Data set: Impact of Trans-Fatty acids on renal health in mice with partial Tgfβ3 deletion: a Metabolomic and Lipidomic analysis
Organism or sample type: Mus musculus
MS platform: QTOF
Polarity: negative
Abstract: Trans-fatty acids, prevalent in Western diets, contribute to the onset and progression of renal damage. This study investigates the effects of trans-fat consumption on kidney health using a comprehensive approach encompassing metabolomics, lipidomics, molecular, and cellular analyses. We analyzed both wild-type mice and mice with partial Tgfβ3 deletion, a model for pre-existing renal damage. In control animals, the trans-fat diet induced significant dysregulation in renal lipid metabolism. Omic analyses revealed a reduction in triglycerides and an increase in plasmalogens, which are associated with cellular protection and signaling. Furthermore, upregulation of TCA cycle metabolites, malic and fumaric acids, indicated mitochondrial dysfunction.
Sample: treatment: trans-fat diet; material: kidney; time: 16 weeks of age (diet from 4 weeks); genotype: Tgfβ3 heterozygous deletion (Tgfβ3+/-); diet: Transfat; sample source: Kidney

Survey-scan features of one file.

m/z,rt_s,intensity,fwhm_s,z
139.891,1074,1.1e3,110,-
188.949,1074,1.1e3,12,-
99.945,1075,1.4e3,23,-
863.685,1075,1.3e3,29,1
710.630,1076,2.9e3,12,-
780.585,1076,2.3e3,49,1
793.614,1076,2.1e3,45,-
165.939,1077,1.9e3,163,-
968.636,1077,1.8e3,29,-
834.669,1078,2.9e3,59,-
711.633,1079,1.5e3,18,-
867.629,1079,1.3e3,105,-
999.570,1079,1.3e3,27,-
281.985,1079,1.0e3,49,-
68.996,1079,9.8e2,20,-
976.585,1080,2.4e3,32,1
1035.618,1080,1.6e3,27,-
842.668,1080,1.3e3,11,-
90.998,1080,1.1e3,69,-
787.527,1080,9.7e2,29,-
754.575,1081,3.4e3,31,-
967.633,1081,3.3e3,25,-
874.697,1081,3.2e3,13,-
199.900,1081,2.3e3,291,-
821.629,1081,1.2e3,32,-
130.943,1081,9.4e2,28,-
1052.149,1082,3.6e3,172,-
771.638,1082,1.7e3,28,-
962.604,1083,1.6e3,26,1
1018.740,1084,3.8e3,13,1
974.618,1084,2.1e3,18,-
755.578,1085,1.5e3,30,1
961.614,1085,1.1e3,23,-
1024.173,1085,9.6e2,105,-
243.890,1086,1.4e3,324,-
832.509,1086,9.9e2,24,-
975.620,1087,1.4e3,19,-
772.582,1089,1.5e3,24,-
231.931,1089,1.0e3,6,-
327.184,1090,1.2e3,234,-
848.652,1090,1.1e3,66,-
129.936,1091,1.0e3,31,-
1044.118,1094,1.3e3,166,-
826.678,1094,9.8e2,10,-
754.076,1095,2.3e3,364,-
872.682,1095,2.1e3,12,1
766.400,1096,1.7e3,13,-
768.399,1096,1.2e3,12,-
835.626,1096,1.1e3,39,-
150.962,1096,1.1e3,81,-
861.673,1096,1.0e3,32,-
1053.149,1097,2.2e3,178,-
786.456,1097,1.2e3,14,-
344.863,1097,9.5e2,16,-
776.429,1098,2.2e3,14,1
187.941,1098,1.1e3,82,-
777.522,1099,2.0e3,12,-
682.056,1100,1.3e3,415,-
430.008,1100,1.1e3,41,-
826.444,1103,3.3e3,13,1
807.520,1103,2.3e3,11,-
781.519,1103,1.3e3,8,-
816.416,1104,2.2e3,13,1
836.473,1104,1.9e3,13,1
698.631,1104,1.2e3,13,-
1041.124,1105,1.9e3,96,-
748.540,1105,1.5e3,12,1
741.511,1105,9.8e2,12,-
745.464,1106,1.4e3,11,-
194.924,1106,1.0e3,17,-
188.948,1106,9.6e2,35,-
656.575,1107,3.0e3,11,1
683.594,1107,3.0e3,11,1
620.598,1107,1.7e3,10,-
833.511,1107,1.1e3,14,-
734.592,1108,1.5e3,10,-
1052.691,1108,1.3e3,28,1
747.461,1108,1.1e3,5,-
839.572,1108,1.1e3,12,-
892.087,1108,1.0e3,173,-
893.648,1108,1.0e3,14,-
758.500,1109,1.0e3,17,-
123.878,1109,9.7e2,6,-
110.981,1110,1.1e3,83,-
1026.127,1111,1.3e3,268,-
114.949,1111,1.2e3,65,-
818.629,1113,1.3e3,66,1
988.622,1114,1.4e3,70,-
299.027,1114,1.1e3,28,-
987.630,1114,1.0e3,46,-
860.635,1115,1.3e3,7,-
993.649,1117,2.8e3,60,1
1003.602,1117,2.1e3,58,-
797.654,1117,1.5e3,58,-
202.930,1117,1.2e3,77,-
861.668,1117,1.0e3,20,-
99.945,1118,1.3e3,19,-
1027.127,1118,1.1e3,173,-
924.672,1119,1.5e3,13,-
1111.175,1120,1.7e3,156,-
1061.635,1120,1.3e3,59,1
1025.584,1120,1.2e3,60,-
293.987,1121,2.4e3,291,-
695.630,1121,1.0e3,8,-
810.683,1121,1.0e3,9,-
771.481,1122,1.1e3,7,-
783.514,1123,3.7e3,14,1
790.544,1123,1.0e3,7,-
456.007,1123,9.5e2,14,-
1002.597,1124,2.3e3,56,-
757.517,1124,1.3e3,17,-
1004.606,1124,1.3e3,72,-
802.445,1125,3.0e3,14,1
792.417,1125,2.1e3,14,1
812.474,1125,1.7e3,15,-
166.994,1125,1.1e3,74,-
158.939,1126,1.0e3,14,-
1005.608,1127,1.1e3,30,-
339.988,1128,2.4e3,289,-
1098.189,1128,1.2e3,168,-
858.618,1129,1.2e3,39,-
294.182,1131,9.7e2,23,-
311.962,1132,1.1e3,252,-
877.700,1133,3.0e3,37,-
533.021,1133,2.2e3,271,-
913.662,1133,2.0e3,45,-
920.648,1134,1.0e3,23,1
1110.174,1135,2.0e3,175,-
198.892,1135,1.1e3,36,-
211.919,1135,1.0e3,18,-
241.058,1135,1.0e3,29,-
878.704,1136,1.6e3,43,-
255.010,1136,1.6e3,286,-
1103.141,1136,1.4e3,153,-
847.678,1137,2.7e3,55,-
861.642,1137,9.6e2,46,-
188.948,1138,1.0e3,10,-
144.959,1138,9.7e2,7,-
329.029,1139,1.6e3,247,-
1096.194,1139,1.4e3,184,-
265.972,1140,2.2e3,416,-
1112.171,1140,1.8e3,178,-
646.613,1141,2.6e3,12,1
790.545,1141,9.7e2,19,-
774.556,1142,2.2e3,13,1
771.482,1142,1.8e3,12,1
914.664,1142,1.3e3,41,-
762.584,1142,1.2e3,13,1
760.606,1143,1.9e3,12,1
860.636,1143,1.4e3,36,-
859.525,1143,1.1e3,15,-
756.591,1143,1.1e3,24,-
61.989,1143,1.0e3,38,-
534.019,1144,1.6e3,268,-
695.630,1144,1.5e3,16,-
166.866,1144,1.4e3,363,-
99.945,1144,1.2e3,8,-
444.019,1144,1.0e3,204,-
1117.140,1149,1.3e3,197,-
202.930,1149,1.1e3,45,-
144.959,1149,1.0e3,8,-
765.623,1149,1.0e3,25,-
779.541,1150,2.4e3,12,1
460.001,1150,1.8e3,264,-
744.049,1150,1.4e3,286,-
769.506,1150,1.3e3,11,-
98.939,1150,1.1e3,105,-
370.003,1152,2.6e3,296,-
1102.142,1152,2.1e3,157,-
1088.158,1152,9.8e2,131,-
255.942,1153,1.2e3,90,-
672.026,1153,1.1e3,204,-
738.661,1153,1.0e3,15,-
147.940,1154,9.5e2,11,-
1114.147,1156,1.9e3,162,1
377.947,1156,9.6e2,30,-
523.989,1158,1.5e3,178,-
170.871,1158,1.1e3,56,-
110.977,1159,1.2e3,12,-
282.009,1159,1.1e3,35,-
681.058,1160,1.9e3,275,-
518.038,1160,1.0e3,38,-
233.861,1160,9.6e2,171,-
1100.146,1161,1.8e3,167,-
90.998,1161,9.6e2,31,-
521.992,1162,2.1e3,246,-
608.038,1162,1.3e3,266,-
289.907,1162,9.6e2,17,-
207.920,1162,9.5e2,9,-
330.953,1164,1.8e3,30,-
818.067,1164,1.1e3,190,1
188.948,1164,1.1e3,16,-
174.908,1164,1.0e3,48,-
447.975,1165,3.8e3,239,-
670.029,1165,1.7e3,264,-
295.992,1166,1.8e3,100,-
954.104,1166,1.0e3,255,-
371.004,1166,9.8e2,56,-
254.936,1167,3.8e3,281,-
1101.145,1167,1.6e3,187,-
252.997,1168,1.5e3,107,-
1104.135,1168,1.3e3,174,-
671.029,1169,1.1e3,184,-
92.902,1169,9.7e2,24,-
488.834,1169,9.7e2,81,-
429.048,1171,9.8e2,85,-
1124.169,1172,3.1e3,178,-
363.927,1172,1.0e3,27,-
301.932,1173,1.9e3,160,-
1118.138,1173,1.3e3,170,-
597.010,1173,1.1e3,149,-
871.690,1173,1.1e3,36,-
110.981,1173,9.8e2,26,-
295.991,1174,1.7e3,250,-
256.935,1174,1.7e3,283,-
1097.196,1174,1.4e3,170,-
356.029,1175,1.2e3,190,-
1125.170,1176,2.6e3,186,-
1094.928,1176,1.9e3,377,-
255.943,1177,1.0e3,12,-
328.956,1178,3.7e3,258,-
449.971,1178,1.7e3,218,-
804.461,1179,1.2e3,12,-
666.065,1179,1.2e3,116,-
213.916,1179,1.0e3,52,-
995.664,1180,2.1e3,52,-
794.432,1180,1.2e3,13,-
236.950,1180,1.1e3,7,-
706.635,1181,1.1e3,10,-
928.680,1182,3.9e3,47,-
1126.168,1182,2.7e3,176,1
188.948,1182,1.0e3,17,-
1004.613,1183,2.0e3,38,1
1116.140,1183,1.9e3,166,-
188.933,1184,1.0e3,13,-
606.039,1185,3.9e3,288,-
799.671,1185,1.3e3,42,-
990.635,1185,1.1e3,52,-
150.962,1186,9.7e2,101,-
996.667,1187,1.3e3,55,-
202.931,1187,1.2e3,25,-
849.663,1187,1.1e3,41,-
1113.169,1187,1.1e3,172,-
386.983,1187,1.1e3,128,-
263.867,1188,1.4e3,76,-
1006.623,1188,1.0e3,44,1
1063.650,1188,9.5e2,35,-
684.605,1189,3.4e3,9,1
929.684,1189,1.5e3,40,-
780.576,1189,9.7e2,5,-
648.630,1190,2.3e3,10,1
776.571,1190,1.7e3,12,1
762.622,1190,1.4e3,10,-
773.495,1190,1.3e3,10,-
779.570,1190,1.2e3,13,-
775.494,1190,1.0e3,8,-
1027.601,1190,1.0e3,41,-
861.540,1191,1.2e3,10,-
236.948,1191,9.7e2,15,-
68.996,1192,9.8e2,63,-
110.978,1193,1.3e3,24,-
269.131,1193,1.1e3,97,-
918.670,1195,3.4e3,18,1
1080.721,1195,1.2e3,18,1
129.867,1198,1.7e3,222,-
607.040,1199,2.0e3,268,-
1177.160,1201,1.5e3,156,-
1185.193,1202,1.5e3,161,-
350.861,1202,1.1e3,13,-
299.935,1204,3.7e3,285,-
136.863,1205,9.5e2,41,-
263.865,1206,1.5e3,6,-
1178.155,1206,1.3e3,166,-
170.911,1206,9.6e2,28,-
413.002,1207,1.5e3,231,-
804.576,1207,9.7e2,20,-
386.983,1208,9.7e2,92,-
198.892,1208,9.4e2,19,-
377.947,1209,9.5e2,26,-
181.926,1211,1.6e3,280,-
336.878,1211,1.0e3,18,-
592.052,1211,1.0e3,68,-
598.007,1212,1.2e3,208,-
143.937,1213,1.3e3,10,-
110.977,1213,1.0e3,6,-
255.941,1214,1.5e3,119,-
311.964,1214,1.0e3,10,-
465.920,1214,1.0e3,207,-
93.035,1217,9.7e2,43,-
806.066,1219,1.2e3,154,-
363.925,1219,1.0e3,11,-
820.064,1219,9.8e2,147,-
151.894,1220,9.5e2,16,-
494.876,1221,1.2e3,138,-
207.921,1221,1.2e3,53,-
522.992,1221,1.1e3,146,-
92.902,1221,1.0e3,47,-
166.922,1222,9.7e2,24,-
1191.159,1223,1.3e3,141,-
374.955,1224,2.7e3,223,-
123.878,1224,1.2e3,142,-
148.917,1224,1.1e3,16,-
365.889,1224,1.1e3,36,-
595.965,1224,1.0e3,16,-
708.652,1225,1.1e3,13,-
448.976,1226,1.3e3,233,-
254.986,1227,1.0e3,7,-
1200.187,1228,2.0e3,177,-
336.873,1229,1.2e3,16,-
236.946,1229,1.1e3,13,-
1049.934,1229,1.0e3,109,-
70.999,1229,1.0e3,21,-
344.864,1230,1.1e3,17,-
260.915,1230,9.6e2,15,-
376.950,1231,1.4e3,183,-
1170.212,1231,1.2e3,142,-
489.829,1231,1.0e3,13,-
1167.131,1231,9.7e2,13,-
1162.176,1231,9.5e2,84,-
1176.160,1233,2.0e3,138,-
143.938,1233,1.4e3,37,-
452.922,1233,1.0e3,25,-
147.011,1234,1.0e3,12,-
888.119,1235,1.1e3,420,-
1199.189,1236,2.3e3,139,-
61.989,1236,9.9e2,24,-
596.009,1237,1.8e3,242,-
152.900,1237,1.1e3,44,-
1166.133,1237,9.8e2,71,-
468.831,1237,9.4e2,20,-
1174.165,1238,1.6e3,159,1
149.908,1238,1.1e3,12,-
1187.187,1238,1.1e3,138,-
1188.168,1239,1.7e3,162,-
236.928,1239,1.1e3,23,-
207.919,1239,1.0e3,11,-
330.952,1241,1.5e3,16,-
482.814,1241,1.1e3,50,-
1171.213,1241,1.1e3,140,-
250.145,1241,9.8e2,12,-
291.884,1242,1.2e3,19,-
440.887,1243,1.1e3,32,-
429.047,1243,1.0e3,12,-
328.980,1244,1.2e3,6,-
681.960,1244,9.5e2,22,-
1186.188,1245,1.7e3,161,-
804.069,1246,1.2e3,253,-
1172.205,1246,1.1e3,133,-
188.947,1248,1.6e3,42,-
207.924,1248,9.8e2,8,-
310.965,1251,2.0e3,357,-
1202.184,1253,1.1e3,147,-
878.088,1253,1.1e3,252,-
722.668,1254,1.6e3,14,1
116.986,1254,1.3e3,59,-
398.880,1254,9.5e2,20,-
344.863,1255,1.2e3,168,-
1189.165,1256,1.5e3,180,-
149.908,1256,1.1e3,13,-
484.831,1256,1.0e3,9,-
191.931,1257,1.4e3,39,-
152.897,1257,1.1e3,8,-
746.045,1258,1.1e3,252,-
1184.192,1259,1.5e3,167,-
225.916,1259,1.1e3,218,-
451.969,1259,1.0e3,44,-
233.947,1260,1.2e3,14,-
267.935,1260,1.1e3,14,-
253.919,1261,2.6e3,732,-
1192.156,1261,1.1e3,138,-
150.962,1261,1.1e3,43,-
1190.160,1262,1.8e3,156,-
952.107,1262,1.2e3,262,-
147.011,1263,1.2e3,17,-
291.886,1263,1.2e3,9,-
353.856,1263,1.1e3,5,-
170.911,1263,1.0e3,43,-
200.940,1263,1.0e3,42,-
418.847,1263,1.0e3,11,-
289.905,1263,1.0e3,11,-
144.923,1263,9.9e2,14,-
180.916,1264,1.7e3,73,-
236.948,1264,1.1e3,35,-
1198.188,1265,1.9e3,159,-
188.933,1265,1.5e3,15,-
618.784,1265,1.1e3,30,-
152.899,1266,1.4e3,84,-
143.937,1267,1.3e3,16,-
342.844,1267,9.9e2,8,-
511.821,1268,1.3e3,62,-
745.048,1268,1.0e3,139,-
270.974,1270,1.2e3,20,-
178.950,1270,1.1e3,33,-
191.951,1271,3.0e3,242,-
188.947,1273,1.9e3,51,-
148.917,1273,1.2e3,66,-
254.986,1273,1.2e3,56,-
303.862,1274,1.1e3,58,-
311.962,1274,1.1e3,43,-
1201.186,1275,1.6e3,133,-
